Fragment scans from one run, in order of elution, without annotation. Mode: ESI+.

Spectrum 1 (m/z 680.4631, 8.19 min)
pic 327.0722 / 1361
pic 338.3426 / 1503
pic 339.3434 / 1538
pic 383.1388 / 2418
pic 439.2038 / 7559
pic 440.2039 / 1783
pic 495.2630 / 10000
pic 496.2656 / 3086
pic 551.3278 / 7593
pic 552.3290 / 4365
pic 607.3897 / 5718
pic 608.3921 / 3767
pic 663.4626 / 1948
pic 680.4615 / 2124

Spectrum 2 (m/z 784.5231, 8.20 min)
pic 107.0747 / 1487
pic 122.0967 / 10000
pic 123.0942 / 2258
pic 124.0848 / 1454
pic 219.1683 / 534
pic 383.1386 / 598
pic 439.2071 / 618
pic 495.2659 / 1184
pic 496.2646 / 927
pic 551.3289 / 727
pic 607.3771 / 643
pic 663.4487 / 463
pic 664.4746 / 521
pic 781.5247 / 476

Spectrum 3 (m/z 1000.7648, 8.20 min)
pic 383.1400 / 696
pic 439.2024 / 3423
pic 440.2060 / 943
pic 495.2638 / 10000
pic 496.2674 / 3459
pic 551.3266 / 7065
pic 552.3282 / 3162
pic 553.3288 / 701
pic 607.3892 / 7905
pic 608.3914 / 3335
pic 609.4012 / 726
pic 663.4529 / 6577
pic 664.4567 / 2788
pic 665.4572 / 796

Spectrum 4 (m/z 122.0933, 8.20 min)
pic 93.0526 / 1584
pic 106.0641 / 10000
pic 107.0698 / 4917
pic 108.0771 / 2896
pic 122.0949 / 2131

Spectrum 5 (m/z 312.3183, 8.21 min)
pic 96.0836 / 6430
pic 98.0899 / 4882
pic 106.0679 / 5239
pic 107.0747 / 7262
pic 160.0769 / 6787
pic 172.1001 / 4761
pic 185.1220 / 6787
pic 198.1245 / 4761
pic 210.2127 / 5357
pic 215.0946 / 10000
pic 252.1752 / 5475
pic 285.2061 / 7262
pic 286.8387 / 4643
pic 299.1541 / 5000

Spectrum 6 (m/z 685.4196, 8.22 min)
pic 184.1181 / 5196
pic 189.0936 / 5492
pic 199.1225 / 10000
pic 217.2718 / 5688
pic 282.0451 / 5098
pic 348.2425 / 4902
pic 384.8864 / 4902
pic 428.4193 / 5196
pic 475.9848 / 5000
pic 553.3262 / 7356
pic 565.3735 / 4804
pic 586.6442 / 5293
pic 683.1199 / 5785
pic 683.1824 / 5098

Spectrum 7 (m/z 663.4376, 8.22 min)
pic 225.0772 / 1705
pic 327.0753 / 2632
pic 383.1424 / 4407
pic 384.1410 / 867
pic 439.2007 / 4009
pic 440.2057 / 1346
pic 495.2640 / 10000
pic 496.2674 / 2194
pic 551.3257 / 3359
pic 552.3272 / 1665
pic 553.3074 / 937
pic 553.3382 / 967
pic 607.3865 / 1376
pic 661.4584 / 1605

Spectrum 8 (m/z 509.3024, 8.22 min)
pic 137.1452 / 8027
pic 163.1460 / 5527
pic 200.8651 / 6186
pic 201.1727 / 9345
pic 231.1252 / 5792
pic 268.2752 / 5527
pic 325.1711 / 8159
pic 456.8148 / 7106
pic 457.2147 / 5527
pic 461.3779 / 5659
pic 465.1736 / 5792
pic 495.4647 / 6447
pic 506.3239 / 10000
pic 507.3264 / 8159

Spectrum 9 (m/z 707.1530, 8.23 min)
pic 149.0457 / 8204
pic 225.0455 / 7434
pic 267.0029 / 7095
pic 282.0503 / 10000
pic 285.0045 / 7606
pic 286.0182 / 6409
pic 288.0061 / 6836
pic 355.0744 / 7095
pic 356.0707 / 7095
pic 357.0680 / 9745
pic 359.0190 / 7861
pic 495.2599 / 8547
pic 607.3849 / 6153
pic 705.4432 / 6325

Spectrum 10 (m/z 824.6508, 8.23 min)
pic 161.1109 / 1248
pic 162.1305 / 984
pic 319.1481 / 2330
pic 345.8917 / 901
pic 375.2067 / 10000
pic 376.2130 / 2566
pic 431.2719 / 6992
pic 432.2735 / 1831
pic 485.3835 / 874
pic 487.3327 / 5283
pic 487.3968 / 1692
pic 488.3371 / 1193
pic 686.4409 / 1567
pic 821.5736 / 1040

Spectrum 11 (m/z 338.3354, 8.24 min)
pic 95.0856 / 7017
pic 97.0634 / 6865
pic 97.1004 / 9058
pic 100.0755 / 5620
pic 107.0860 / 9912
pic 109.1016 / 9399
pic 111.0803 / 8281
pic 114.0912 / 9937
pic 121.1014 / 10000
pic 125.0965 / 6328
pic 128.1057 / 5020
pic 135.1153 / 7358
pic 139.1135 / 5410
pic 149.1329 / 6543

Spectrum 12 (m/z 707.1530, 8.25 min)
pic 180.1613 / 1115
pic 208.0293 / 1610
pic 286.0113 / 1133
pic 299.0579 / 1239
pic 300.0622 / 1133
pic 357.0564 / 1044
pic 359.0217 / 1168
pic 439.1725 / 1151
pic 495.2640 / 1823
pic 663.4291 / 1451
pic 688.4572 / 1256
pic 705.4491 / 1416
pic 705.4940 / 2620
pic 707.1628 / 10000

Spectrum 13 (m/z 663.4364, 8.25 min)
pic 225.0739 / 2406
pic 307.1128 / 1984
pic 327.0774 / 2374
pic 383.1387 / 5449
pic 384.1459 / 2179
pic 439.2036 / 6812
pic 440.2019 / 1984
pic 495.2648 / 10000
pic 496.2652 / 3235
pic 551.3244 / 4358
pic 552.3255 / 2472
pic 607.3814 / 2390
pic 608.3987 / 2195
pic 661.4639 / 2130

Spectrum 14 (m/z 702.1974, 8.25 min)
pic 149.0441 / 5093
pic 223.0640 / 4641
pic 267.0000 / 7432
pic 281.0532 / 4490
pic 283.0475 / 3245
pic 299.0625 / 4717
pic 300.0689 / 3208
pic 341.0155 / 5093
pic 355.0683 / 10000
pic 356.0701 / 5396
pic 357.0731 / 5132
pic 360.0424 / 3169
pic 361.0331 / 3320
pic 371.1000 / 3660

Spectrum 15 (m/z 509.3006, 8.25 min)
pic 96.0934 / 3630
pic 117.1092 / 3853
pic 191.1849 / 3186
pic 220.2066 / 3853
pic 226.9413 / 3926
pic 255.2217 / 3110
pic 291.1220 / 3186
pic 319.7990 / 3408
pic 345.1645 / 3186
pic 354.0796 / 3777
pic 404.2137 / 3630
pic 493.3801 / 3555
pic 507.3202 / 10000
pic 507.3708 / 6294

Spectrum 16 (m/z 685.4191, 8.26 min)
pic 123.0959 / 3398
pic 328.0771 / 3595
pic 349.8522 / 3334
pic 391.2494 / 3660
pic 422.2697 / 3595
pic 469.2384 / 3529
pic 545.3172 / 3398
pic 564.3225 / 3660
pic 585.5062 / 3465
pic 682.1309 / 4052
pic 682.4665 / 3726
pic 683.4290 / 10000
pic 683.4915 / 5100
pic 683.5478 / 3790

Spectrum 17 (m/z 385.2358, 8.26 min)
pic 72.0269 / 1016
pic 101.9794 / 927
pic 102.0112 / 8682
pic 104.0070 / 1479
pic 118.9734 / 1676
pic 128.8798 / 909
pic 160.9948 / 10000
pic 161.0249 / 873
pic 162.9891 / 1426
pic 163.1509 / 1016
pic 184.1094 / 909
pic 273.1199 / 4707
pic 274.1288 / 1676
pic 275.1214 / 963

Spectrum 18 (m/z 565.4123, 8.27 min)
pic 123.1138 / 1260
pic 151.1466 / 1099
pic 177.1575 / 2118
pic 180.1825 / 1234
pic 184.9073 / 1099
pic 192.0359 / 1287
pic 202.0627 / 1313
pic 215.0884 / 1234
pic 282.2921 / 1180
pic 305.2292 / 1340
pic 372.2462 / 1126
pic 523.4225 / 1260
pic 562.8341 / 1126
pic 563.3722 / 10000

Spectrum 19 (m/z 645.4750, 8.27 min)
pic 46.0722 / 6215
pic 109.1024 / 7567
pic 168.9396 / 6891
pic 172.0919 / 6486
pic 240.9595 / 6486
pic 324.3206 / 6624
pic 354.3900 / 7295
pic 395.0894 / 6757
pic 598.8741 / 6352
pic 608.3411 / 6757
pic 609.4609 / 6757
pic 630.4679 / 6352
pic 642.4342 / 6486
pic 642.5461 / 10000

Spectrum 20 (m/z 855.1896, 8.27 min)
pic 119.0512 / 2134
pic 147.0636 / 2174
pic 177.1046 / 2056
pic 194.1518 / 2056
pic 299.0656 / 2292
pic 301.0603 / 2213
pic 341.0157 / 3083
pic 355.0735 / 3242
pic 356.0729 / 4229
pic 357.0600 / 2649
pic 359.0239 / 2529
pic 852.5556 / 3359
pic 853.5754 / 3003
pic 855.2022 / 10000

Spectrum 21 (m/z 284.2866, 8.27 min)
pic 94.0651 / 4016
pic 109.1045 / 3931
pic 120.8496 / 3760
pic 147.1095 / 3845
pic 171.1064 / 3931
pic 172.1210 / 4785
pic 183.1118 / 4700
pic 184.1097 / 7266
pic 197.0719 / 3931
pic 197.1194 / 5898
pic 210.1286 / 3845
pic 210.9662 / 4102
pic 282.1951 / 4871
pic 282.2205 / 10000

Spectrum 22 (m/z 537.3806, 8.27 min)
pic 142.0788 / 7740
pic 200.1075 / 7415
pic 226.9530 / 8706
pic 269.8190 / 7580
pic 304.2216 / 7415
pic 307.2040 / 7255
pic 308.8143 / 7255
pic 354.8173 / 8060
pic 438.4089 / 7255
pic 439.2887 / 7095
pic 445.7953 / 7095
pic 480.8120 / 7415
pic 496.4258 / 8545
pic 534.8282 / 10000

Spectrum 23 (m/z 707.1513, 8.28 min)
pic 115.0717 / 10000
pic 300.0838 / 4887
pic 323.2176 / 5110
pic 323.3034 / 5555
pic 446.2704 / 5110
pic 487.4116 / 5110
pic 565.4626 / 4887
pic 607.3811 / 5000
pic 616.4830 / 5665
pic 620.3833 / 5445
pic 663.4631 / 5000
pic 688.7802 / 6444
pic 705.4789 / 5776
pic 707.1611 / 7440

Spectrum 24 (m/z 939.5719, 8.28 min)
pic 219.1790 / 2033
pic 220.1753 / 1196
pic 243.9464 / 1244
pic 259.1636 / 2798
pic 276.2685 / 1196
pic 301.1792 / 1555
pic 355.2450 / 1531
pic 443.2626 / 1315
pic 584.3626 / 1578
pic 661.4158 / 1578
pic 919.6103 / 1387
pic 935.5852 / 1603
pic 936.5832 / 1220
pic 937.5789 / 10000

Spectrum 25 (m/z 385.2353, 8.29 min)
pic 78.1116 / 5184
pic 102.0125 / 5431
pic 107.0828 / 5555
pic 118.9709 / 5431
pic 146.0950 / 5802
pic 160.9965 / 5431
pic 162.0013 / 6295
pic 173.1118 / 5431
pic 184.8882 / 5309
pic 213.1372 / 6788
pic 242.1497 / 5555
pic 247.1213 / 5802
pic 273.1194 / 10000
pic 295.2386 / 6544

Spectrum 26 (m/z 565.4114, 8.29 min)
pic 109.1129 / 1639
pic 158.9555 / 1263
pic 209.1288 / 1290
pic 262.1617 / 1666
pic 274.1619 / 1317
pic 311.3274 / 1290
pic 343.0948 / 1344
pic 404.2413 / 1290
pic 498.4059 / 1693
pic 525.3068 / 3682
pic 562.3556 / 1505
pic 563.3671 / 10000
pic 563.5004 / 1559
pic 565.4194 / 4570

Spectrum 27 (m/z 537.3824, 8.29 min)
pic 137.1311 / 6990
pic 182.0952 / 6026
pic 239.1701 / 6574
pic 299.0611 / 7399
pic 305.3267 / 6303
pic 312.0865 / 5479
pic 318.7994 / 6990
pic 339.2934 / 6026
pic 341.0077 / 7399
pic 363.7966 / 6165
pic 386.1523 / 6165
pic 495.3136 / 5891
pic 497.3711 / 10000
pic 535.3646 / 6303

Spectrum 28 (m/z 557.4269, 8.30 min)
pic 149.0958 / 5774
pic 173.1308 / 5554
pic 189.1495 / 5667
pic 197.1363 / 6331
pic 239.1886 / 5442
pic 306.3640 / 5554
pic 335.2510 / 5442
pic 358.3429 / 6331
pic 494.9150 / 5442
pic 512.3840 / 5442
pic 537.3662 / 5774
pic 554.8591 / 6331
pic 555.4493 / 10000
pic 555.8488 / 5999

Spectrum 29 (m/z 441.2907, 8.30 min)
pic 96.0816 / 8985
pic 101.0590 / 8985
pic 118.9796 / 9323
pic 149.1347 / 8474
pic 178.0887 / 9827
pic 187.1116 / 8135
pic 260.1931 / 10000
pic 260.2346 / 7963
pic 266.2055 / 9827
pic 328.3189 / 8474
pic 334.9373 / 7797
pic 365.2026 / 9150
pic 427.3568 / 9662
pic 438.4091 / 8135

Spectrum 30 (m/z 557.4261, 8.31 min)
pic 123.0942 / 4607
pic 151.1519 / 5098
pic 155.1098 / 4902
pic 263.2849 / 5197
pic 312.1292 / 5489
pic 337.1051 / 5098
pic 449.6625 / 4705
pic 504.8487 / 5980
pic 514.3286 / 5197
pic 521.2762 / 4803
pic 545.5927 / 4803
pic 554.8273 / 4607
pic 554.8846 / 5587
pic 555.4346 / 10000

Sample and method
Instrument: maXis
Extract: methanol
Dose: 10 µM
Run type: standard
Study: NIH Pharmacologically Active Library
